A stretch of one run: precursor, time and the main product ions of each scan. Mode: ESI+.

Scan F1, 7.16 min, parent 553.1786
<mzs>550.6270 550.4469 298.3584 518.3317 551.3415 129.0726 296.3363 482.2477 551.6383 306.1186 159.9675 126.8931 411.9304 264.2738</mzs>
<intensities>100.0 66.2 61.9 61.9 61.9 56.3 52.1 52.1 52.1 50.7 47.9 46.5 46.5 45.1</intensities>

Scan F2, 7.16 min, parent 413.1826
<mzs>175.1431 298.0656 267.9393 376.4004 265.2129 311.2870 409.9857 227.1768 379.0617 304.1265 181.0098 310.8447 366.3935 219.2025</mzs>
<intensities>100.0 86.8 83.0 73.6 71.7 71.7 69.8 68.0 68.0 66.1 62.3 62.3 62.3 60.4</intensities>

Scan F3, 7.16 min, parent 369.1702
<mzs>175.1378 305.8331 324.3341 185.8863 164.0486 97.0576</mzs>
<intensities>100.0 97.6 90.5 80.9 30.9 11.9</intensities>

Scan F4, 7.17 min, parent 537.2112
<mzs>369.2043 311.2342 176.0582 385.1853 498.2437 496.8141 229.1609 144.9615 150.0788 249.0343 368.4077 145.0142 423.1874 499.8220</mzs>
<intensities>100.0 87.7 86.1 80.0 76.9 75.4 70.8 67.7 67.7 67.7 66.2 63.1 63.1 63.1</intensities>

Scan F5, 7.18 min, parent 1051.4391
<mzs>537.3942 538.3972 539.3947</mzs>
<intensities>100.0 32.7 10.2</intensities>

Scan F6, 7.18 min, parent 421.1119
<mzs>153.0566 171.0663 135.0445 311.1339 184.8889 125.0568 310.1397 227.1254 136.0450 309.1330 126.0652 154.0577 305.1581 419.3027</mzs>
<intensities>100.0 89.6 84.9 55.7 51.9 49.0 47.2 44.3 42.5 42.5 41.5 41.5 39.6 39.6</intensities>

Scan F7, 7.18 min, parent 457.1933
<mzs>394.9334 111.0417 184.8889 137.0963 301.1729 166.0403 357.0439 454.2990 453.2730 298.8598 347.7893 307.0350 185.8835 306.1011</mzs>
<intensities>100.0 90.4 90.4 86.6 86.6 80.8 75.0 73.1 63.5 61.5 59.6 57.7 55.8 55.8</intensities>

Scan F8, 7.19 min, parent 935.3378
<mzs>421.2553 537.3919 422.2585 171.0622 423.2630 361.2329 125.0568 153.0561 309.1297 538.3994 106.0263 419.8810 385.8535 363.2268</mzs>
<intensities>100.0 21.6 17.2 16.7 12.3 10.0 7.2 6.5 6.4 6.4 5.9 5.9 5.8 5.3</intensities>

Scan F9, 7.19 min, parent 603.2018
<mzs>537.3976 538.3683 197.0114 538.4082 517.2129 226.9458 125.0991 197.0064 309.1275 382.1367 471.2502 600.5148 163.1143 431.7382</mzs>
<intensities>100.0 34.6 31.8 25.8 24.9 23.5 22.6 22.1 22.1 22.1 22.1 22.1 20.3 20.3</intensities>

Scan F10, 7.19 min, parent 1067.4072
<mzs>553.3659 554.3674 537.3897 553.2775 428.2302 209.2060 323.2904 422.2600 367.2053 301.8987 489.4597 282.9507 553.2472 544.1006</mzs>
<intensities>100.0 51.3 42.6 39.0 25.9 22.8 22.8 22.8 22.4 20.2 20.2 19.7 19.7 19.3</intensities>

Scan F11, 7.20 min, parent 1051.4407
<mzs>537.3937 538.3966 539.3928</mzs>
<intensities>100.0 39.5 13.8</intensities>

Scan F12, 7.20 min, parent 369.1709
<mzs>184.8860 162.0457 191.1793 153.9459 133.0988 302.9644 283.2686 348.7101 259.2822 134.0903 319.2660 200.8504 328.0706 365.2320</mzs>
<intensities>100.0 98.1 88.7 86.8 83.0 79.2 66.0 66.0 62.2 54.7 54.7 43.4 37.7 9.4</intensities>

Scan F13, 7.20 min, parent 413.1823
<mzs>128.9549 297.2788 215.2042 261.0704 165.0875 326.6702 135.0461 228.1164 371.1495 133.0621 313.1715 109.0664 153.0557 164.9341</mzs>
<intensities>100.0 77.4 75.8 75.8 74.2 74.2 71.0 71.0 66.1 62.9 58.1 56.5 53.2 51.6</intensities>

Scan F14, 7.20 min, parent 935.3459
<mzs>421.2538 422.2570 171.0639 153.0543 361.2336 423.2596 537.3924 538.3978 473.8269 227.1212 154.0568 349.7478 216.9234 362.2447</mzs>
<intensities>100.0 21.4 14.4 13.9 13.1 12.4 11.4 10.4 7.6 7.1 6.9 6.9 6.4 6.4</intensities>

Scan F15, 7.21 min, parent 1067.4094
<mzs>553.3627 554.3682 537.3826 555.3681 537.4103 472.2686 320.9610 451.9303 375.9135 552.3249 268.9596 537.4022 550.4321 553.4761</mzs>
<intensities>100.0 51.4 39.0 27.8 25.1 20.5 18.9 17.8 17.4 17.0 16.6 16.2 16.2 15.8</intensities>

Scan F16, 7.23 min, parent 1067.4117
<mzs>553.3651 554.3708 538.3980 227.1976 537.3916 360.8295 463.2081 539.3984 555.4260 384.9234 538.7191 554.2639 402.2245 226.9426</mzs>
<intensities>100.0 29.4 27.6 23.8 23.4 22.9 22.9 22.9 21.0 20.1 19.6 19.6 18.7 18.2</intensities>

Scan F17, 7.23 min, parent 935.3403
<mzs>421.2538 537.3859 423.2657 539.4008 257.1587 481.2251 555.8060 171.0643 247.9110 395.1468 379.9893 397.2227 587.2733 708.6702</mzs>
<intensities>100.0 88.0 41.9 38.9 29.9 29.3 28.7 28.1 27.5 27.5 26.3 26.3 26.3 25.1</intensities>

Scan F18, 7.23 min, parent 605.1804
<mzs>537.3888 538.3811 603.4124 298.2062 570.8693 107.9697 223.0854 521.3943 199.9912 239.1188 545.3591 192.0996 299.0902 274.9232</mzs>
<intensities>100.0 90.5 76.2 52.4 51.4 49.5 48.6 47.6 43.8 43.8 41.9 40.0 40.0 38.1</intensities>

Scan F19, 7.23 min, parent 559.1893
<mzs>557.4354 134.0097 284.2510 242.1723 344.1095 501.2421 210.9222 277.2414 449.7837 523.4141 557.5764 232.8786 145.8662 249.1001</mzs>
<intensities>100.0 76.6 70.1 62.3 53.2 53.2 45.4 45.4 45.4 45.4 44.1 40.2 39.0 39.0</intensities>

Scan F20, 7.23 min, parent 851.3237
<mzs>537.3917 538.3955 539.3899 540.3875 538.3284 234.1194</mzs>
<intensities>100.0 38.7 13.1 7.3 4.1 4.1</intensities>

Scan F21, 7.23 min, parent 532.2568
<mzs>143.0147 115.0208 529.3854 107.0143 167.0728 144.0235 530.3444 423.2240 150.0641 149.0613 117.0218 133.0277 468.7422 184.8875</mzs>
<intensities>100.0 49.0 39.2 34.0 34.0 32.7 32.0 28.8 28.1 27.4 26.1 26.1 26.1 24.2</intensities>

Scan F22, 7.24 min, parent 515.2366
<mzs>143.0159 115.0199 105.0039 133.0322 161.0275 513.3322 117.0197 107.0658 155.0692 199.9294 117.0434 513.6050 184.8971 213.1074</mzs>
<intensities>100.0 20.2 15.5 14.9 14.6 12.0 11.1 10.0 9.5 9.5 9.3 9.1 8.7 8.7</intensities>

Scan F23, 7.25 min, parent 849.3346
<mzs>537.3931 538.3969 539.4002 335.2167 540.3945</mzs>
<intensities>100.0 37.6 18.8 5.1 5.1</intensities>

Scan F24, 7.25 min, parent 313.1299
<mzs>99.0447 127.0408 163.0813 128.0435 311.1640 301.1730 299.1730 298.1308</mzs>
<intensities>100.0 50.2 19.6 17.6 17.6 17.1 15.6 13.6</intensities>

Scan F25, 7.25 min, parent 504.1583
<mzs>444.3099 501.3775 372.1725 162.1321 254.1456 302.1824 97.9380 250.1128 163.1245 190.1325 177.9064 392.2132 502.3839 148.0183</mzs>
<intensities>100.0 62.8 61.1 60.2 49.6 49.6 46.9 46.0 45.1 43.4 41.6 41.6 41.6 39.8</intensities>

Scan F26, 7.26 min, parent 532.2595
<mzs>143.0145 302.1063 119.0827 107.0494 473.9358 121.0323 144.0237 416.9992 105.0268 161.0265 530.3320 145.0166 423.1916 426.8105</mzs>
<intensities>100.0 41.1 37.2 36.4 35.7 34.9 32.6 32.6 31.8 31.0 31.0 30.2 29.5 28.7</intensities>

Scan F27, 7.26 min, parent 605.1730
<mzs>537.3903 538.3972 603.4011 271.1153 200.9523 297.2380 290.0996 377.2735 210.9946 133.0668 179.0018 123.0794 251.1400 377.2000</mzs>
<intensities>100.0 37.3 25.4 15.9 15.6 14.7 14.4 14.4 14.1 13.5 13.5 12.8 12.8 12.8</intensities>

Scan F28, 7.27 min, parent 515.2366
<mzs>143.0162 133.0332 115.0209 105.0002 155.9253 378.8366 144.0184 145.0141 171.0788 181.0204 199.1280 213.0782 359.1076 158.9646</mzs>
<intensities>100.0 40.4 19.0 11.7 11.7 10.0 9.8 9.4 9.4 9.2 9.0 9.0 9.0 8.6</intensities>

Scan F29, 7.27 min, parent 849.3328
<mzs>537.3915 538.3934 539.3950 540.4000 149.0551 335.2063 479.8203 492.6614 539.2689 143.0126 247.1001 333.1662 355.1883 539.4545</mzs>
<intensities>100.0 62.4 14.5 11.8 7.5 7.5 7.0 6.5 6.1 5.7 5.7 5.7 5.6 5.6</intensities>

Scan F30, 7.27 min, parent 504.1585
<mzs>501.3706 251.0484 304.3415 190.1222 249.1850 181.1248 204.0932 174.0489 328.3268 483.3449 122.1031 162.1294 333.1755 248.9368</mzs>
<intensities>100.0 75.6 69.2 66.7 64.1 62.8 60.2 57.7 56.4 56.4 55.1 55.1 55.1 53.8</intensities>

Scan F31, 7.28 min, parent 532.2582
<mzs>143.0146 529.8036 234.9912 248.1994 140.1474 144.0223 216.9802 234.1133 328.8932 424.1909 530.4315 120.0969 211.0291 385.1694</mzs>
<intensities>100.0 82.6 81.2 71.0 62.3 62.3 62.3 60.9 59.4 58.0 55.1 53.6 53.6 53.6</intensities>

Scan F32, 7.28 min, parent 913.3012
<mzs>399.2122 401.2111 156.1391 537.3868 244.8588 400.2100 399.2918 181.1195 128.9504 330.1252 506.7827 895.3637 370.3468 417.1493</mzs>
<intensities>100.0 24.9 10.3 9.0 8.7 7.3 7.0 6.3 6.0 6.0 6.0 5.9 5.7 5.6</intensities>

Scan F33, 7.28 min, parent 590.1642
<mzs>421.8943 531.3608 178.1240 132.0905 305.2240 236.1367 262.1403 423.2650 585.4997 358.2256 244.1368 121.0629 231.1384 487.3306</mzs>
<intensities>100.0 98.3 94.9 93.2 93.2 89.9 89.9 89.9 83.1 81.3 76.3 74.6 71.2 71.2</intensities>

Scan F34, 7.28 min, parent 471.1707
<mzs>173.1173 184.9727 123.1168 172.1165 204.9300 116.0517 185.8858 203.0680 373.7365 425.3189 469.3322 226.9486 465.1291 464.8887</mzs>
<intensities>100.0 60.3 59.0 51.3 44.9 43.6 42.3 42.3 28.2 25.6 25.6 24.4 19.2 14.1</intensities>

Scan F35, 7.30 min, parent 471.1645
<mzs>172.1156 358.7985 301.9817 107.0535 285.8675 465.7690 351.1900 173.1128 116.0516 331.1242 469.3841 415.3871 284.8152 171.8660</mzs>
<intensities>100.0 64.4 63.0 61.6 54.8 54.8 52.0 47.9 45.2 45.2 43.8 39.7 32.9 11.0</intensities>

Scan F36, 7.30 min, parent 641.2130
<mzs>606.3893 121.0153 153.0041 539.4032 563.1171 137.0062 641.2093 537.4127 130.1602 283.2539 606.8630 139.0068 313.1930 639.4109</mzs>
<intensities>100.0 84.7 82.3 69.4 68.2 62.3 58.8 56.4 55.3 54.1 52.9 49.4 49.4 49.4</intensities>

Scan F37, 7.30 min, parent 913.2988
<mzs>399.2104 400.2172 265.2128 537.3841 401.2003 351.8654 184.0077 266.0172 294.7076 369.7994 252.8650 242.8605 520.2817 537.4185</mzs>
<intensities>100.0 30.4 21.0 19.8 15.5 14.3 14.0 14.0 13.7 13.1 11.9 11.5 11.2 11.2</intensities>

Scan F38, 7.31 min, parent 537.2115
<mzs>369.2112 370.2165 121.0608 469.1299 281.2927 521.0903 375.3624 402.7319 284.0936 215.8064 372.1725 484.0238 287.7686 303.8593</mzs>
<intensities>100.0 63.9 40.6 39.1 38.3 38.3 36.8 36.8 35.3 34.6 34.6 33.8 32.3 32.3</intensities>

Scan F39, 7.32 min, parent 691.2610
<mzs>538.3934 173.0789 252.8809 537.3300 463.1913 519.2519 559.2841 539.3895 688.2625 263.2298 344.7968 306.1569 115.1114 607.4606</mzs>
<intensities>100.0 98.3 89.8 83.0 77.9 76.3 74.6 72.9 72.9 71.2 71.2 69.5 67.8 67.8</intensities>

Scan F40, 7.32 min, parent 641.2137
<mzs>137.0064 606.4016 283.2625 537.4014 606.8933 122.9999 606.9286 607.3945 184.8863 607.8972 425.3398 121.0146 374.2957 118.9958</mzs>
<intensities>100.0 72.5 59.2 54.2 50.0 45.0 43.3 43.3 41.7 40.8 38.3 36.7 36.7 35.8</intensities>

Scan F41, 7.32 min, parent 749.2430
<mzs>664.2431 172.9925 290.7542 547.1505 493.7845 689.5267 709.3801 480.7759 631.4246 256.3011 334.1408 469.1644 537.4080 578.3178</mzs>
<intensities>100.0 97.8 95.5 95.5 93.2 90.9 90.9 88.7 88.7 84.1 84.1 81.9 81.9 81.9</intensities>

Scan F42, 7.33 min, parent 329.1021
<mzs>162.9391 169.0260 180.9484 134.9384 256.0940 218.9762 232.1110 178.8367 326.3825 210.9733 286.1436 140.9849 164.9333 187.2318</mzs>
<intensities>100.0 55.7 51.3 49.4 39.2 36.7 34.2 32.9 32.3 31.6 31.0 30.4 30.4 30.4</intensities>

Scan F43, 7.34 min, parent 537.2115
<mzs>369.2046 248.1837 266.9951 309.0328 391.1334 462.8911 238.9065 378.2170 488.4032 187.0792 143.0173 258.1267 361.3362 404.0627</mzs>
<intensities>100.0 35.9 35.9 35.9 35.9 35.2 34.5 33.8 33.8 32.4 31.7 31.7 31.0 31.0</intensities>

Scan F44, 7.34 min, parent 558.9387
<mzs>319.1203 357.0813 216.9245 184.8919 299.0764 555.9937 553.4810 224.0645 309.2323 287.0126 223.9185 390.2050 462.3431 314.1450</mzs>
<intensities>100.0 96.0 92.0 86.0 86.0 84.0 80.0 78.0 78.0 76.0 68.0 68.0 68.0 66.0</intensities>

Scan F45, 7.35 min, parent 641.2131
<mzs>137.0083 391.3014 311.2902 283.2599 125.0968 130.1669 284.2611 392.2974 153.0047 392.3428 198.9511 373.2865 121.0156 255.2346</mzs>
<intensities>100.0 83.9 80.2 63.0 61.7 61.7 61.7 60.5 59.2 58.0 56.8 55.5 53.1 51.8</intensities>

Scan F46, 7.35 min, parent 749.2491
<mzs>537.3919 276.1621 225.0009 193.0746 709.3563 715.4877 321.8782 234.9637 507.3518 225.1592 294.9432 414.2716 607.3129 693.4303</mzs>
<intensities>100.0 90.6 86.8 83.0 83.0 83.0 79.2 77.4 75.5 73.6 71.7 71.7 71.7 71.7</intensities>

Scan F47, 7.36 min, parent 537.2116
<mzs>369.2072 223.0647 161.0214 215.2248 492.3966 521.2900 519.4512 535.3361 267.0019 227.0567 252.8428 416.0283 485.0619 128.9572</mzs>
<intensities>100.0 40.9 39.6 38.2 37.5 36.8 36.1 36.1 35.4 34.7 34.0 34.0 34.0 31.2</intensities>

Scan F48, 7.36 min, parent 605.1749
<mzs>603.4416 537.3882 538.4006 292.1497 269.1525 161.0997 228.1401 105.0592 602.3636 426.2513 377.2076 425.3149 502.1740 504.2188</mzs>
<intensities>100.0 80.6 62.5 37.5 36.1 35.7 33.5 27.8 25.6 22.9 22.5 21.1 21.1 21.1</intensities>

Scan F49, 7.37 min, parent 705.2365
<mzs>538.3809 185.1244 671.9026 244.1338 538.4114 672.3979 537.3751 640.9119 463.3068 214.0265 213.1132 226.9494 263.1166 170.9566</mzs>
<intensities>100.0 56.9 47.1 46.1 46.1 46.1 45.1 43.2 42.2 41.2 40.2 40.2 40.2 39.2</intensities>

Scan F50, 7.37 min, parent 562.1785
<mzs>559.4003 560.4129 413.3735 430.8577 350.2396 307.3070 390.6929 508.3612 485.2855 145.8278 464.2497 559.1445 560.1361 395.4121</mzs>
<intensities>100.0 58.9 48.1 45.7 42.6 36.4 27.9 27.1 24.8 24.0 24.0 23.3 23.3 21.7</intensities>

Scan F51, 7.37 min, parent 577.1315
<mzs>240.9636 575.4022 201.1017 441.2309 184.8862 410.1426 274.1440 414.3655 242.9561 501.3760 409.1427 175.1114 541.3602 192.1107</mzs>
<intensities>100.0 63.6 54.5 46.5 45.5 45.5 44.4 43.4 42.4 41.4 39.4 38.4 38.4 37.4</intensities>

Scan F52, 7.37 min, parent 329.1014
<mzs>161.9597 134.9415 144.9423 202.9774 234.9608 162.9315 108.9252 100.9748 112.9880 217.9929 140.9342 261.0063 164.9393 190.0693</mzs>
<intensities>100.0 80.2 72.3 60.4 60.4 57.4 56.4 54.4 51.5 48.5 47.5 47.5 45.6 45.6</intensities>

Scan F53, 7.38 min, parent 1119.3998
<mzs>537.3928 538.3982 539.4138 539.3766 337.8582 226.9547 538.4837 602.3503 524.8177 931.9999 537.6804 327.1667 260.9291 277.0990</mzs>
<intensities>100.0 28.0 11.8 11.3 9.8 8.8 8.8 8.3 7.9 7.9 7.7 7.5 7.3 7.3</intensities>

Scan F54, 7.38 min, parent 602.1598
<mzs>537.3914 542.3381 274.1420 201.1289 229.1305 430.2157 231.1508 246.1450 228.1363 370.2021 538.3938 175.0772 204.0706 219.1310</mzs>
<intensities>100.0 53.4 38.9 34.8 33.2 32.0 29.2 28.3 26.7 25.1 23.9 22.7 22.7 22.3</intensities>

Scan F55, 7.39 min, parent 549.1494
<mzs>179.0657 437.2152 377.1953 298.3416 121.1046 133.0600 207.0640 547.3368 286.1470 332.2154 265.0800 185.0731 189.1247 243.0219</mzs>
<intensities>100.0 91.7 82.4 78.8 67.0 67.0 62.4 56.5 55.3 54.1 51.8 50.6 50.6 49.4</intensities>

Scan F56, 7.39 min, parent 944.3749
<mzs>430.2914 537.3913 431.2927 538.3976 226.9596 539.4018 432.3002 227.9531 435.2690 318.1599 430.2013 485.2989 318.1898 239.2852</mzs>
<intensities>100.0 46.9 34.5 27.9 13.5 10.6 8.9 8.0 7.7 7.0 6.5 6.4 6.3 6.0</intensities>

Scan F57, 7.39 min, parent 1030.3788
<mzs>516.3274 517.3347 266.1357 248.1278 456.3095 518.3304 518.3564 230.1150 404.2104 174.1295 519.3030 458.3168 240.1820 322.1964</mzs>
<intensities>100.0 41.9 17.3 14.7 13.1 8.1 7.9 7.8 7.5 6.0 5.8 5.6 5.0 4.9</intensities>

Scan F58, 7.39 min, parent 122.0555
<mzs>107.0727 103.9564 120.0813 106.0612</mzs>
<intensities>100.0 54.4 51.1 28.9</intensities>

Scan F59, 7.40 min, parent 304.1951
<mzs>212.2362 293.1074 258.1333 102.9100 178.9405</mzs>
<intensities>100.0 43.5 27.8 25.9 15.7</intensities>

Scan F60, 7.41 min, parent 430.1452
<mzs>311.2946 318.1655 427.3242 198.9819 320.1791 151.0751 244.0932 277.1817 309.2638 167.0753 276.2613 121.0694 428.3339 233.1459</mzs>
<intensities>100.0 98.7 98.7 67.1 55.7 54.4 51.9 51.9 51.9 48.1 48.1 46.8 43.0 41.8</intensities>

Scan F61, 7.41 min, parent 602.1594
<mzs>537.3935 292.1496 274.1422 246.1489 542.3445 370.1964 543.3453 490.2432 430.2106 366.2150 201.1286 275.1485 314.1284 257.1267</mzs>
<intensities>100.0 94.6 65.3 59.9 56.2 53.3 52.1 45.5 44.2 33.9 33.1 31.8 31.8 31.0</intensities>

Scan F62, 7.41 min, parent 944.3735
<mzs>430.2934 537.3898 431.2953 538.3949 539.3893 431.3459 540.4005 226.9504 754.5084 431.3781 319.1707</mzs>
<intensities>100.0 48.7 28.2 25.1 6.0 4.8 4.5 4.4 4.2 4.1 4.0</intensities>

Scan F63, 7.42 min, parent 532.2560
<mzs>179.1134 529.3226 145.0021 115.0214 131.0859 219.0107 153.0853 423.1821 128.0704 529.3867 530.3826 143.0174 369.1956 140.1518</mzs>
<intensities>100.0 89.8 88.1 86.4 86.4 78.0 74.6 74.6 72.9 71.2 67.8 64.4 64.4 61.0</intensities>

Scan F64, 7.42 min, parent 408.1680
<mzs>176.1101 167.1080 133.0873 221.1750 131.0813 194.1200 206.1512 121.1003 153.0557 148.1111 107.0493 223.1151 149.1147 186.9322</mzs>
<intensities>100.0 96.8 62.7 62.7 61.7 61.7 58.5 56.4 48.9 46.8 45.8 44.7 42.6 42.6</intensities>

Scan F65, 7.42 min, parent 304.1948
<mzs>212.2374 163.1472 107.0863 275.1509 213.2409 181.9534 180.9427 274.1317 216.0957 256.1511 156.9609</mzs>
<intensities>100.0 46.9 44.2 41.6 38.9 35.4 31.9 30.1 26.5 22.1 15.9</intensities>

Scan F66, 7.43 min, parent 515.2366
<mzs>143.0164 115.0221 105.0006 133.0327 144.0186 202.1184 145.0161 175.1082 248.1280 344.1900 119.0136 266.1438 135.0856 433.4601</mzs>
<intensities>100.0 38.2 18.5 16.0 12.6 8.8 7.8 7.6 7.5 5.7 5.5 5.5 5.0 4.7</intensities>

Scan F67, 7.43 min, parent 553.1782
<mzs>551.3542 550.6271 551.6295 184.8916 235.1384 162.0940 111.0375 265.1026 303.1449 287.2117 491.3196 438.1968 510.9043 514.3741</mzs>
<intensities>100.0 62.2 58.8 38.5 36.5 35.1 33.8 33.8 31.8 31.1 31.1 29.7 29.7 29.1</intensities>

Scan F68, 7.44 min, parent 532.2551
<mzs>143.0179 529.4054 105.0014 530.3583 205.1181 429.2933 311.0656 504.3484 133.0691 140.1448 108.9335 127.0702 516.5160 115.0238</mzs>
<intensities>100.0 60.2 57.3 52.4 50.5 47.6 45.6 45.6 43.7 43.7 42.7 42.7 41.7 40.8</intensities>

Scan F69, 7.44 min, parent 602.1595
<mzs>537.3900 179.0051 409.2725 361.1965 137.0310 538.4027 247.1346 150.1348 483.3495 154.1238 145.0706 256.1295 274.1415 289.1680</mzs>
<intensities>100.0 32.7 25.6 24.8 23.2 23.2 21.7 20.9 20.9 20.5 20.1 19.7 19.3 19.3</intensities>

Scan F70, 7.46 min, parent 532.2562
<mzs>143.0161 165.0469 105.0056 205.1326 403.1915 318.8116 115.0218 105.0552 530.3845 263.1621 429.2772 144.0190 329.2186 134.0398</mzs>
<intensities>100.0 38.6 36.4 35.7 35.0 34.3 33.6 31.4 31.4 30.7 29.3 26.4 26.4 25.7</intensities>

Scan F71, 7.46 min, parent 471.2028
<mzs>140.1615 116.0529 398.3386 228.1438 111.0858 213.0494 180.9430 443.2655 230.8665 184.8864 257.1718 335.1494 138.0208 441.1519</mzs>
<intensities>100.0 65.6 65.6 64.2 62.7 62.7 58.2 58.2 55.2 52.2 47.7 47.7 46.3 46.3</intensities>

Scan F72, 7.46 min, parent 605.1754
<mzs>537.3967 603.3933 538.3958 603.4364 602.3425 539.4101 543.3768 410.2792 265.7643 539.3838 155.0720 223.1511 253.0836 273.1510</mzs>
<intensities>100.0 28.6 27.9 21.4 20.2 19.5 14.9 14.4 14.2 13.7 13.2 13.0 13.0 12.7</intensities>

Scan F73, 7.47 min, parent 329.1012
<mzs>162.9363 134.9383 164.9312 222.9727 146.9332 173.9546 180.9475 173.0318 200.9947 170.9802 220.9834 98.9769 112.9754 122.9227</mzs>
<intensities>100.0 94.5 94.5 68.1 58.3 56.1 54.9 50.5 49.4 48.3 48.3 47.2 47.2 47.2</intensities>

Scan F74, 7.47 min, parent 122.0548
<mzs>106.0674 107.0728 120.0817 107.0494</mzs>
<intensities>100.0 78.6 36.6 34.8</intensities>

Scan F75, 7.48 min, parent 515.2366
<mzs>143.0164 115.0214 133.0316 105.0005 161.0259 144.0195 119.0161 145.0113</mzs>
<intensities>100.0 22.9 13.3 12.9 12.1 10.3 6.8 4.4</intensities>

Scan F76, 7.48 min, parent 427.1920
<mzs>142.0811 224.1061 149.0952 252.1248 133.0942 260.2542 324.3287 425.3598 309.1483 311.2903 245.8813 425.3188 421.9637 315.1153</mzs>
<intensities>100.0 77.8 72.2 72.2 66.7 66.7 66.7 64.8 63.0 63.0 51.9 50.0 35.2 18.5</intensities>

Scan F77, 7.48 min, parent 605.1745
<mzs>537.3906 538.3909 603.4009 538.4023 539.4066 540.3702 540.4008 269.1523 325.2111 376.3150 363.2834 401.0078 306.2088 548.3517</mzs>
<intensities>100.0 27.7 27.2 26.8 25.5 21.7 20.2 20.0 13.7 13.5 13.3 13.0 12.5 12.5</intensities>

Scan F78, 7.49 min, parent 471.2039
<mzs>172.1104 137.1031 306.1321 468.2332 116.0571 149.1268 466.3531 363.4390 367.2050 250.0654 418.2597 362.6577 304.9945 412.4997</mzs>
<intensities>100.0 56.2 56.2 49.4 47.2 43.8 42.7 34.8 33.7 29.2 29.2 28.1 11.2 5.6</intensities>

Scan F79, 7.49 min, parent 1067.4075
<mzs>553.3667 554.3736 537.3985 550.3674 551.3800 555.3696 506.1241 539.3955 153.0508 489.2832 224.8248 265.9586 362.7563 409.7998</mzs>
<intensities>100.0 47.5 27.7 24.5 19.2 15.2 14.4 12.8 12.3 12.3 12.0 12.0 12.0 12.0</intensities>

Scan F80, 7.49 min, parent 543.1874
<mzs>540.3934 540.8737 216.9948 332.1243 232.9859 132.9381 162.9347 287.0699 184.8900 236.9494 115.9584 135.0346 242.2311 252.9693</mzs>
<intensities>100.0 93.9 74.5 73.5 56.1 55.1 52.1 51.0 50.0 49.0 47.9 47.9 47.9 47.9</intensities>

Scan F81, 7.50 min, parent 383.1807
<mzs>162.9261 147.1116 244.8713 172.7987 381.2227</mzs>
<intensities>100.0 67.5 65.1 41.9 25.6</intensities>

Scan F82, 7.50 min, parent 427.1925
<mzs>120.9731 389.2502 159.0248 158.0800 162.1294 226.9846 399.0017 246.2592 424.5147 424.7239</mzs>
<intensities>100.0 94.7 75.4 73.7 66.7 59.7 57.9 56.2 38.6 17.5</intensities>

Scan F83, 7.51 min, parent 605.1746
<mzs>537.3915 538.3897 603.4024 603.4258 156.0869 537.4655 323.2114 259.1413 538.5296 603.4118 269.1458 363.2228 207.0609 446.4552</mzs>
<intensities>100.0 49.7 21.1 19.0 18.7 15.7 15.4 14.8 14.8 14.8 14.5 13.5 13.3 13.3</intensities>

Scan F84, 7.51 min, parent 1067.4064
<mzs>553.3669 554.3671 555.3684 537.3766 540.3740 538.3898 121.0957 313.1766 555.4125 485.2502 521.4397 461.2055 509.3667 265.9684</mzs>
<intensities>100.0 34.5 23.8 15.7 15.2 15.0 13.8 13.3 12.9 12.4 12.4 11.4 11.4 10.9</intensities>

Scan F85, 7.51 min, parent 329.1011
<mzs>178.9457 134.9450 164.9279 326.3786 180.9630 132.9496 287.0564 240.2620 158.9746 202.9631 176.9492 327.1846 222.9862 283.1414</mzs>
<intensities>100.0 69.6 69.6 67.4 57.6 51.1 50.0 47.8 46.7 46.7 45.7 45.7 44.6 44.6</intensities>

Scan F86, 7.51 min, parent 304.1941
<mzs>212.2353 204.1614 261.1476 213.2438 203.0368 267.7827 286.0221 116.9292 136.9331 212.8371 302.3338 135.1283 210.9626</mzs>
<intensities>100.0 50.5 42.3 40.2 38.1 38.1 36.1 30.9 28.9 23.7 6.2 5.2 5.2</intensities>

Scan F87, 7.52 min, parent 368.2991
<mzs>199.9714 252.0427 301.2038 324.3180 254.2847 273.7299 271.0659 252.1944 304.3137 238.7834</mzs>
<intensities>100.0 100.0 88.9 88.9 80.0 73.3 71.1 60.0 51.1 48.9</intensities>

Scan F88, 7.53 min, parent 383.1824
<mzs>98.1054 226.9276 324.3267 284.1302 265.2451 159.0699 200.1319 323.1434 253.1688 142.9412 150.9504 381.3704 115.9756 184.8834</mzs>
<intensities>100.0 100.0 93.6 85.1 83.0 80.8 80.8 78.7 76.6 70.2 51.1 44.7 19.1 17.0</intensities>

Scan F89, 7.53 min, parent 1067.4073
<mzs>553.3679 554.3655 551.4153 537.3914 555.3507 378.9334 538.3865 313.2914 265.0765 313.1896 483.2661 557.5663 226.9515 243.0372</mzs>
<intensities>100.0 40.1 30.3 20.8 15.7 11.9 11.9 10.5 9.5 9.1 9.1 9.1 8.7 8.7</intensities>

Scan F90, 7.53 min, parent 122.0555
<mzs>107.0711 106.0659 106.0848</mzs>
<intensities>100.0 38.8 29.3</intensities>

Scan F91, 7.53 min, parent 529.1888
<mzs>143.0147 115.0195 131.0813 104.9999 268.3268 497.6970 301.2349 123.1256 472.3379 463.2551 526.3749 346.7913 226.9486 352.7842</mzs>
<intensities>100.0 61.9 60.6 55.3 55.3 55.3 54.0 51.3 51.3 48.7 48.7 47.4 46.1 40.8</intensities>

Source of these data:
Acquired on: maXis
Method: Bruker maXis qTOF, C18, positive ESI, data-dependent MS/MS
Run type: standard
Extract: methanol
Material: RIBALININE
Project: Pretwick Phytochemical Library (NIH)
